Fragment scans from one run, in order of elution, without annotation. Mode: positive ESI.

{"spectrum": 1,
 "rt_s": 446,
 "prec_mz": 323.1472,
 "mz": [91.0550, 101.0601, 114.9962, 128.9892, 131.0879, 133.0999, 145.0618, 148.0323, 166.0764, 187.0394, 205.1883, 211.0368, 214.0611, 215.0312, 217.0482, 219.1738, 221.1876, 223.0738, 239.0732, 241.0472, 243.0652, 245.1246, 255.0689, 257.0479, 257.1907, 259.0994, 271.1073, 272.0623, 281.0864, 291.0915, 297.1112, 299.0860, 314.0988, 321.1396, 321.1708, 323.1450],
 "intensity": [47, 54, 39, 38, 45, 76, 32, 30, 38, 41, 35, 31, 30, 32, 38, 32, 41, 39, 80, 118, 35, 43, 85, 40, 41, 32, 45, 47, 289, 43, 110, 56, 43, 103, 46, 1000]}

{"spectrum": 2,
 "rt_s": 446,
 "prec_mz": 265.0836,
 "mz": [86.0973, 105.0738, 121.0978, 129.0550, 134.0544, 140.9252, 159.0347, 177.0385, 179.1062, 209.1455, 218.0647, 240.0431, 243.0868, 249.1619, 263.0744, 265.0873],
 "intensity": [135, 88, 112, 163, 84, 124, 120, 92, 96, 104, 112, 187, 163, 112, 52, 1000]}

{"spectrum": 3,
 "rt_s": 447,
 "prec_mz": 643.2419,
 "mz": [166.0577, 183.0972, 214.0492, 229.0845, 235.0868, 260.9791, 278.1424, 335.1758, 338.3795, 360.1336, 389.1688, 426.1591, 439.1425, 441.1910, 442.1890, 467.1713, 468.1682, 470.1912, 471.1809, 481.1454, 496.1684, 513.2716, 541.2029, 542.2104, 543.2216, 552.2141, 569.2069, 570.2037, 571.1995, 572.2081, 589.2402, 597.2060, 623.2532, 625.2668, 641.2584, 643.2365],
 "intensity": [131, 131, 161, 145, 148, 192, 153, 142, 145, 153, 153, 159, 195, 228, 217, 270, 334, 256, 142, 290, 212, 426, 329, 173, 217, 251, 1000, 440, 290, 142, 134, 187, 301, 148, 468, 691]}

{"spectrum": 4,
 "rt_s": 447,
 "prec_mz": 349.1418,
 "mz": [90.9776, 109.0299, 119.0169, 122.1030, 167.0190, 173.0113, 189.0551, 191.1423, 211.0942, 217.1162, 231.0379, 236.0452, 246.0214, 254.0552, 267.1188, 280.8912, 287.0322, 292.0913, 303.0564, 306.1197, 307.0857, 307.1773, 315.1073, 329.0689, 330.1086, 337.0315, 340.1041, 345.1337, 346.0618, 347.2306, 349.1432],
 "intensity": [38, 33, 51, 59, 53, 45, 79, 86, 56, 40, 104, 56, 30, 46, 33, 38, 53, 69, 40, 87, 40, 46, 104, 49, 51, 28, 20, 56, 36, 53, 1000]}

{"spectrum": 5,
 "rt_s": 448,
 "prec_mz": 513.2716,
 "mz": [101.0243, 121.0989, 137.0233, 191.0231, 206.0647, 213.0897, 229.0869, 235.1261, 251.0631, 251.1022, 252.0746, 255.0818, 255.2383, 265.0811, 281.0851, 282.0855, 285.1066, 293.1319, 300.0916, 312.2883, 331.1583, 335.2601, 348.9405, 349.1725, 365.1566, 367.1821, 374.1551, 374.6615, 375.0997, 385.1920, 386.1917, 430.6673, 436.2319, 455.2323, 473.2913, 513.2711],
 "intensity": [87, 64, 53, 86, 54, 58, 73, 71, 103, 133, 160, 64, 64, 65, 140, 308, 87, 65, 58, 157, 76, 93, 72, 79, 69, 262, 133, 54, 61, 144, 58, 60, 72, 64, 62, 1000]}

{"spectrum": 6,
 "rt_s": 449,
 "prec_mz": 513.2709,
 "mz": [91.0422, 102.0919, 123.1176, 149.0606, 175.1189, 195.1004, 217.0422, 221.0852, 229.0703, 255.2366, 269.1058, 277.1697, 280.0500, 280.0921, 282.0815, 283.2272, 312.0306, 312.2906, 317.1787, 331.0589, 335.2570, 346.1461, 349.1654, 350.1718, 365.1585, 367.1795, 374.1593, 374.6673, 385.1937, 386.1955, 424.4763, 443.2604, 455.7287, 506.7809, 511.2463, 513.2728],
 "intensity": [93, 71, 80, 66, 69, 90, 62, 76, 78, 239, 111, 67, 62, 69, 76, 84, 66, 516, 67, 66, 97, 70, 234, 67, 93, 557, 314, 100, 221, 76, 69, 62, 101, 74, 78, 1000]}

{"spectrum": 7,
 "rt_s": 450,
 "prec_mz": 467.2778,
 "mz": [97.1021, 98.9818, 109.0681, 110.1029, 136.9322, 137.0131, 155.0097, 155.1101, 156.0142, 158.1065, 198.0159, 205.1202, 210.0848, 212.9694, 214.0774, 216.1513, 219.2067, 237.1643, 239.2387, 260.9484, 267.1755, 283.1280, 288.9224, 313.2763, 331.0458, 334.0955, 352.2244, 385.2237, 385.2778, 426.1655, 447.3144, 449.2833, 450.2729, 460.7269, 465.0693, 465.2427],
 "intensity": [131, 147, 131, 167, 135, 139, 528, 131, 135, 127, 127, 175, 155, 135, 139, 139, 151, 127, 155, 151, 131, 143, 131, 793, 127, 131, 127, 127, 143, 159, 238, 329, 258, 194, 131, 1000]}

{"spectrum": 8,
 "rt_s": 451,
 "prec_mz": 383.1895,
 "mz": [130.0974, 131.1306, 158.0907, 175.1201, 176.1222, 183.0429, 212.0855, 229.0881, 236.0779, 239.1178, 241.0742, 257.0862, 266.0650, 266.1188, 272.1021, 274.9560, 277.2118, 281.1382, 313.1444, 314.1428, 332.1918, 348.1667, 361.1975, 362.1976, 371.1150, 383.1910],
 "intensity": [199, 66, 39, 1000, 135, 30, 35, 59, 36, 30, 46, 96, 38, 36, 47, 32, 46, 33, 230, 72, 34, 33, 198, 35, 59, 598]}

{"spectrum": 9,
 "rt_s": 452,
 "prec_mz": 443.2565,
 "mz": [98.9861, 105.0695, 116.0678, 128.9890, 135.1184, 147.0885, 154.9758, 155.0109, 170.0768, 174.1387, 183.0438, 184.0463, 187.1478, 189.0562, 199.0528, 224.0651, 229.0883, 243.2167, 245.1611, 255.0917, 262.2264, 267.1291, 287.9952, 295.1200, 302.1621, 305.2635, 317.2005, 332.1876, 335.1742, 342.0872, 369.0782, 399.1770, 410.0850, 437.1856, 441.3010, 443.2555],
 "intensity": [200, 95, 78, 90, 146, 90, 90, 512, 85, 83, 1000, 215, 112, 95, 81, 83, 81, 144, 90, 90, 107, 98, 95, 120, 81, 110, 129, 90, 76, 78, 98, 88, 85, 83, 90, 305]}

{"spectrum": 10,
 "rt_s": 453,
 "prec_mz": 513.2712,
 "mz": [97.1017, 104.1051, 156.0835, 184.0769, 211.0646, 223.0972, 224.0890, 229.0771, 237.0795, 251.0677, 259.0941, 261.2216, 281.0713, 282.0824, 283.1076, 284.0889, 294.9622, 322.1613, 331.1574, 335.1889, 335.2545, 339.2903, 341.2983, 349.1703, 364.1819, 365.1544, 367.1837, 374.1599, 374.6590, 375.1634, 385.1919, 475.2874, 510.2296, 510.3466, 511.3516, 513.2753],
 "intensity": [99, 82, 69, 187, 207, 91, 88, 157, 169, 73, 234, 100, 81, 70, 105, 72, 69, 72, 115, 70, 75, 490, 114, 114, 78, 87, 296, 538, 262, 326, 186, 73, 70, 163, 72, 1000]}

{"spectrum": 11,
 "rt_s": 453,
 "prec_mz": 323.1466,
 "mz": [81.0329, 85.0271, 91.0531, 117.0730, 128.0584, 173.1332, 185.0600, 187.1138, 189.0594, 191.0354, 201.0550, 205.0926, 211.1128, 213.0566, 227.0673, 230.0503, 233.0276, 239.0725, 240.1916, 241.0087, 243.0972, 253.0951, 255.0615, 267.0254, 273.0961, 275.1284, 275.1986, 276.1899, 279.8396, 281.0812, 282.0811, 285.1115, 290.0920, 299.0847, 306.0616, 323.1464],
 "intensity": [53, 40, 40, 53, 39, 43, 82, 43, 37, 37, 39, 54, 53, 62, 104, 44, 45, 67, 74, 43, 39, 43, 40, 38, 40, 48, 113, 37, 40, 273, 40, 81, 47, 98, 62, 1000]}

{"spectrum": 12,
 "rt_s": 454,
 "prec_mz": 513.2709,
 "mz": [82.0745, 95.0853, 135.1200, 149.1316, 203.0520, 243.1002, 269.1037, 282.0844, 313.2737, 331.1566, 331.2926, 339.2895, 340.2948, 341.3004, 367.1823, 374.1588, 374.6607, 375.1565, 386.1994, 510.3600, 513.2728],
 "intensity": [33, 53, 42, 30, 39, 32, 37, 32, 37, 41, 32, 1000, 179, 36, 149, 188, 127, 35, 49, 58, 309]}

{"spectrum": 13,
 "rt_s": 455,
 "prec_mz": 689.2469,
 "mz": [361.2350, 362.2404, 428.1779, 455.1725, 456.1728, 482.1629, 483.1667, 484.1709, 485.1581, 495.1638, 496.1733, 500.1630, 509.1795, 511.1630, 511.1873, 512.1326, 513.1750, 527.1582, 528.1582, 529.1655, 539.1896, 540.1987, 541.1742, 555.1885, 557.1971, 570.1813, 601.1963, 602.2384, 603.2424, 615.2098, 616.2114, 617.2139, 643.2049, 644.2078, 645.2028, 689.2450],
 "intensity": [794, 188, 104, 214, 84, 121, 308, 134, 80, 86, 63, 116, 94, 78, 65, 67, 74, 183, 109, 67, 201, 103, 83, 71, 66, 83, 61, 264, 85, 309, 162, 126, 1000, 597, 357, 151]}

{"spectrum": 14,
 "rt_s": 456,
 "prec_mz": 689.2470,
 "mz": [361.2343, 413.1577, 427.1765, 455.1730, 456.1695, 482.1549, 483.1694, 484.1674, 485.1738, 501.1723, 509.1813, 510.1506, 511.1568, 513.1658, 523.1660, 527.1573, 528.1588, 529.1545, 537.1826, 539.1886, 540.1952, 541.1758, 557.2080, 558.1917, 570.1754, 572.1771, 602.2346, 603.2383, 615.2076, 616.2096, 617.2096, 643.2019, 644.2068, 645.2058, 661.2349, 689.2507],
 "intensity": [224, 52, 65, 251, 57, 64, 203, 119, 63, 52, 58, 53, 78, 57, 52, 240, 83, 69, 96, 182, 110, 55, 85, 50, 159, 52, 206, 157, 263, 117, 128, 1000, 541, 315, 47, 243]}

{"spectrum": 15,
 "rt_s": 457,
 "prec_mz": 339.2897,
 "mz": [79.0550, 82.0764, 83.0838, 95.0888, 99.9837, 101.0610, 107.0828, 119.0880, 120.0067, 125.0215, 125.9951, 137.0835, 142.9628, 147.1139, 155.0467, 163.0591, 179.0623, 199.1508, 203.0377, 222.9542, 257.0620, 259.0735, 265.2506, 279.2741, 281.0744, 282.0237, 285.0426, 285.0998, 294.0151, 303.2115, 304.2249, 313.2199, 329.0853, 337.0291, 337.1426, 339.2944],
 "intensity": [115, 188, 122, 143, 118, 112, 143, 185, 139, 185, 112, 157, 122, 258, 157, 129, 132, 115, 139, 125, 132, 112, 132, 112, 432, 115, 136, 146, 125, 195, 150, 112, 122, 153, 397, 1000]}

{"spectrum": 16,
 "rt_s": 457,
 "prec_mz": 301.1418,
 "mz": [117.0729, 119.0533, 135.0818, 136.0850, 139.0729, 156.1101, 163.0373, 163.0714, 174.9493, 181.1195, 183.1009, 183.1222, 188.9233, 195.1035, 209.1223, 215.0677, 229.0005, 229.0816, 229.1008, 231.0663, 231.1044, 241.1434, 243.0938, 244.1018, 244.9378, 245.0360, 245.0756, 254.1750, 254.1988, 267.1266, 277.1437, 279.0866, 288.0873, 290.0809, 299.1951, 301.1439],
 "intensity": [30, 24, 31, 26, 28, 29, 31, 38, 31, 128, 35, 28, 29, 50, 34, 29, 32, 32, 45, 30, 32, 77, 41, 27, 27, 36, 49, 36, 33, 32, 26, 34, 26, 65, 40, 1000]}

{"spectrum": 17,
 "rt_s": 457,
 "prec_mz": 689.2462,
 "mz": [119.0863, 123.1176, 137.0951, 239.1309, 280.0914, 317.1801, 361.2353, 365.2705, 375.0651, 388.1951, 400.1573, 415.1696, 428.1888, 431.1945, 455.1672, 482.1480, 483.1546, 485.1786, 500.1601, 509.1841, 512.1605, 527.1575, 528.1784, 537.1719, 539.1968, 561.3475, 570.1667, 602.2332, 615.1989, 615.2268, 643.2066, 644.2045, 645.2065, 646.2016, 687.2583, 689.2466],
 "intensity": [88, 126, 203, 86, 88, 118, 479, 103, 85, 103, 132, 117, 130, 90, 145, 103, 86, 118, 102, 126, 165, 147, 109, 113, 169, 94, 122, 308, 117, 164, 1000, 861, 235, 94, 190, 261]}

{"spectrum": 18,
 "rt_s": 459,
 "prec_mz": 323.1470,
 "mz": [107.0502, 123.0413, 129.0673, 146.0978, 155.0578, 165.0736, 170.9282, 175.0405, 177.1184, 183.0867, 185.0505, 211.0727, 213.0500, 215.0703, 217.1422, 229.0509, 241.0533, 243.0678, 246.1158, 259.0922, 262.1046, 270.2404, 271.1670, 275.1080, 275.1555, 276.1642, 281.0789, 283.1690, 290.0767, 292.1792, 295.1267, 297.1274, 301.0150, 303.0530, 321.1921, 323.1469],
 "intensity": [50, 32, 42, 41, 40, 35, 30, 46, 28, 37, 45, 29, 61, 30, 35, 53, 81, 31, 37, 27, 27, 27, 45, 30, 100, 28, 227, 44, 42, 31, 27, 26, 35, 40, 38, 1000]}

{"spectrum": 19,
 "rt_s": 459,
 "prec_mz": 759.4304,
 "mz": [191.0392, 228.0807, 241.0910, 243.0829, 247.1312, 317.2061, 333.0567, 333.2447, 361.2311, 384.9823, 389.0898, 403.1502, 421.2261, 441.1252, 458.1951, 465.2043, 482.0814, 507.2265, 513.2720, 521.2250, 527.1546, 535.2855, 537.2377, 541.1550, 556.1166, 559.1666, 577.1160, 584.1664, 597.3675, 612.2433, 695.2845, 702.2319, 756.3763, 757.2839, 757.4411, 759.4297],
 "intensity": [14, 16, 14, 17, 15, 14, 23, 18, 26, 14, 14, 21, 15, 30, 13, 80, 18, 14, 14, 18, 20, 66, 13, 16, 14, 18, 14, 14, 18, 14, 18, 14, 18, 177, 16, 1000]}

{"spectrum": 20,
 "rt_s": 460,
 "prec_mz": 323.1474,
 "mz": [97.0680, 131.0840, 141.0704, 151.1167, 152.0615, 155.0714, 165.0743, 175.0409, 177.0859, 183.0777, 185.0598, 185.0949, 193.0652, 199.0900, 201.0533, 205.0130, 225.0772, 235.1267, 239.0720, 244.0416, 248.9940, 253.0492, 255.0670, 261.2169, 263.0620, 280.1035, 281.0786, 282.0794, 290.0748, 297.1186, 299.0877, 310.1523, 316.1854, 320.3244, 321.1336, 323.1466],
 "intensity": [34, 37, 31, 42, 34, 31, 41, 32, 38, 34, 28, 51, 29, 31, 29, 28, 28, 32, 29, 34, 32, 63, 31, 28, 36, 47, 314, 116, 32, 36, 68, 29, 37, 31, 53, 1000]}

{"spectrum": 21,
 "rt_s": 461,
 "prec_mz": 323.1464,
 "mz": [101.0610, 125.0961, 130.0790, 133.1034, 149.1294, 170.0445, 195.0842, 211.0769, 213.0582, 220.2121, 239.0692, 241.0484, 245.1228, 245.8938, 255.0685, 266.1489, 267.0594, 267.0998, 269.0595, 271.0500, 271.1002, 281.0818, 281.1810, 282.0836, 283.0859, 285.0860, 297.1140, 299.0842, 300.0820, 300.0978, 303.2249, 305.0607, 313.1483, 321.1721, 321.2449, 323.1472],
 "intensity": [55, 49, 45, 51, 54, 69, 62, 47, 49, 57, 61, 109, 49, 59, 92, 45, 71, 69, 62, 49, 47, 475, 72, 58, 76, 62, 51, 64, 51, 51, 47, 52, 85, 112, 89, 1000]}

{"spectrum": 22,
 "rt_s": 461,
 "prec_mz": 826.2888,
 "mz": [175.1173, 181.1222, 217.1104, 229.0946, 265.0755, 334.2371, 335.2638, 416.1363, 476.2259, 489.1126, 490.1115, 491.0918, 511.2706, 518.1555, 520.1292, 520.1627, 521.1422, 522.1345, 533.1448, 537.1552, 550.1347, 553.2162, 562.6897, 576.1595, 579.2559, 592.1541, 593.1513, 594.1480, 595.1517, 608.2653, 643.4670, 652.1755, 653.1779, 654.1729, 655.1798, 826.2908],
 "intensity": [826, 140, 149, 244, 186, 424, 143, 159, 156, 152, 259, 134, 137, 213, 290, 290, 165, 134, 177, 159, 436, 143, 134, 198, 159, 1000, 198, 430, 195, 326, 143, 683, 281, 317, 149, 542]}

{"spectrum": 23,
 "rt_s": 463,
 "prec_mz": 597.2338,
 "mz": [145.1008, 221.1541, 337.1485, 365.1736, 419.1986, 422.1985, 423.1777, 435.1866, 435.2127, 437.1921, 438.2261, 440.2183, 447.1842, 447.2154, 448.2201, 449.1915, 450.2012, 463.2096, 464.2154, 465.1849, 465.2148, 466.1988, 466.2272, 475.2063, 476.2111, 479.2493, 491.2437, 493.2244, 507.2391, 508.2323, 510.2390, 525.2457, 535.2333, 553.2394, 554.2410, 597.2341],
 "intensity": [32, 28, 28, 45, 30, 28, 30, 49, 30, 29, 42, 34, 35, 37, 44, 35, 30, 135, 44, 35, 47, 32, 30, 135, 71, 29, 40, 49, 90, 80, 42, 109, 81, 152, 38, 1000]}

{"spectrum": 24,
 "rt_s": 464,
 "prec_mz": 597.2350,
 "mz": [221.1520, 223.0996, 286.1413, 299.2025, 301.1718, 318.2104, 332.1767, 392.1646, 393.1761, 404.1526, 404.1950, 405.1716, 424.2191, 432.2119, 452.2129, 461.1902, 463.2202, 466.2280, 475.2069, 476.2193, 482.2517, 491.2469, 493.2252, 497.2578, 507.2420, 508.2500, 509.2458, 525.2491, 526.2558, 535.2369, 551.2692, 553.2411, 554.2503, 594.2318, 595.3750, 597.2355],
 "intensity": [55, 53, 65, 55, 62, 54, 53, 62, 55, 62, 119, 82, 67, 54, 70, 83, 157, 60, 279, 77, 73, 55, 83, 100, 200, 75, 83, 242, 87, 79, 54, 111, 97, 65, 55, 1000]}

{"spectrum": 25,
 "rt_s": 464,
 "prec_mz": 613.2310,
 "mz": [133.1009, 372.1372, 398.1346, 400.1529, 401.1566, 413.1584, 414.1636, 415.1635, 427.1437, 429.1916, 441.1590, 442.1672, 443.1619, 444.1584, 456.1808, 457.1828, 466.1245, 469.1791, 470.1884, 481.1453, 484.1678, 495.1663, 496.1843, 523.1638, 529.1885, 539.1922, 540.1988, 541.1934, 542.2033, 557.2059, 558.2072, 585.2343, 586.2386, 587.2383, 588.2361, 613.2308],
 "intensity": [45, 42, 55, 118, 58, 101, 56, 41, 56, 87, 90, 182, 103, 58, 148, 42, 51, 45, 42, 66, 38, 154, 64, 61, 42, 632, 293, 185, 41, 91, 66, 1000, 417, 254, 64, 708]}

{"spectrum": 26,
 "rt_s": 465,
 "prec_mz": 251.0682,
 "mz": [93.0687, 98.0723, 131.0866, 135.1133, 168.8887, 189.0419, 191.1391, 193.0890, 194.8645, 205.0403, 206.0330, 232.1515, 251.0663],
 "intensity": [124, 135, 131, 97, 72, 72, 117, 131, 121, 159, 83, 124, 1000]}

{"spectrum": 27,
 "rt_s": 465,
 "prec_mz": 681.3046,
 "mz": [133.0962, 147.0772, 162.1323, 214.0339, 219.1444, 230.0702, 279.1100, 332.1715, 333.1302, 337.1372, 338.1483, 339.1477, 343.1484, 359.2227, 392.3069, 401.1911, 406.0582, 480.1863, 483.2105, 527.1173, 527.2902, 556.1224, 559.1166, 567.1738, 571.1542, 591.3237, 598.1345, 616.3779, 630.8652, 635.2301, 644.1720, 655.2036, 664.1696, 679.3571, 679.4650, 681.3040],
 "intensity": [102, 73, 80, 79, 66, 84, 71, 100, 75, 734, 366, 112, 66, 130, 80, 71, 71, 73, 91, 70, 68, 146, 88, 80, 73, 79, 95, 70, 93, 68, 177, 71, 129, 86, 95, 1000]}

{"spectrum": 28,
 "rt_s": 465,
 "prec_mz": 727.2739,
 "mz": [99.9196, 121.1003, 135.1149, 161.1317, 185.0215, 249.0773, 250.0752, 273.9906, 321.0756, 322.0733, 333.1874, 337.1387, 368.1331, 380.0742, 412.1165, 413.1397, 448.8058, 471.1667, 473.1920, 474.2023, 486.2444, 501.1130, 507.3948, 513.1567, 515.1391, 516.1161, 516.1572, 517.1933, 531.1664, 546.1108, 575.1561, 576.1625, 599.5096, 602.2406, 651.3149, 727.2767],
 "intensity": [52, 60, 49, 49, 75, 148, 67, 58, 57, 57, 55, 235, 47, 68, 130, 69, 47, 51, 246, 74, 65, 60, 58, 64, 59, 50, 52, 60, 59, 52, 51, 94, 51, 51, 53, 1000]}

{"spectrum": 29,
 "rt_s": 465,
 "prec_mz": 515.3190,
 "mz": [79.0557, 141.0726, 149.1335, 153.1248, 155.9024, 157.0692, 162.0544, 165.0576, 170.9959, 217.8228, 229.0768, 242.9932, 248.2424, 249.1952, 259.0951, 260.1051, 267.1416, 285.0451, 287.9877, 291.1622, 339.2890, 340.2937, 341.2956, 399.1848, 407.9608, 409.1298, 410.0507, 420.2615, 449.6967, 453.0908, 455.1651, 464.6514, 476.2822, 493.2908, 494.2959, 515.3195],
 "intensity": [30, 25, 36, 27, 27, 25, 23, 27, 25, 28, 26, 30, 27, 27, 102, 42, 26, 23, 28, 25, 96, 206, 112, 26, 29, 24, 25, 48, 23, 27, 23, 27, 27, 24, 39, 1000]}

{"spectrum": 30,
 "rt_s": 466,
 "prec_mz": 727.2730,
 "mz": [81.0707, 95.0824, 153.1323, 159.0854, 203.0775, 220.1309, 227.2105, 241.0748, 243.1714, 263.0482, 303.0512, 317.1760, 337.1422, 459.1350, 473.2012, 482.2420, 487.1552, 493.1076, 498.1631, 499.1470, 501.1196, 515.1356, 538.1003, 553.1829, 554.7371, 571.1323, 590.7028, 597.4766, 598.4876, 599.5145, 609.2855, 613.7051, 686.6896, 699.3082, 724.4138, 727.2753],
 "intensity": [67, 72, 81, 67, 55, 50, 51, 90, 55, 133, 65, 56, 319, 56, 154, 56, 72, 51, 67, 75, 78, 65, 65, 54, 52, 51, 54, 73, 77, 52, 54, 55, 52, 55, 56, 1000]}

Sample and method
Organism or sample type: Citrus sinensis
MS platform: maXis 4G
Preparation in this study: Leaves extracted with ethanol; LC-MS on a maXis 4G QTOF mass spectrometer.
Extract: ethanol
Method: maXis 4G LC-MS
Material: leaf
Data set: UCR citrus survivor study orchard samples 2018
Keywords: citrus, greening, HLB, leaf, orchard, florida
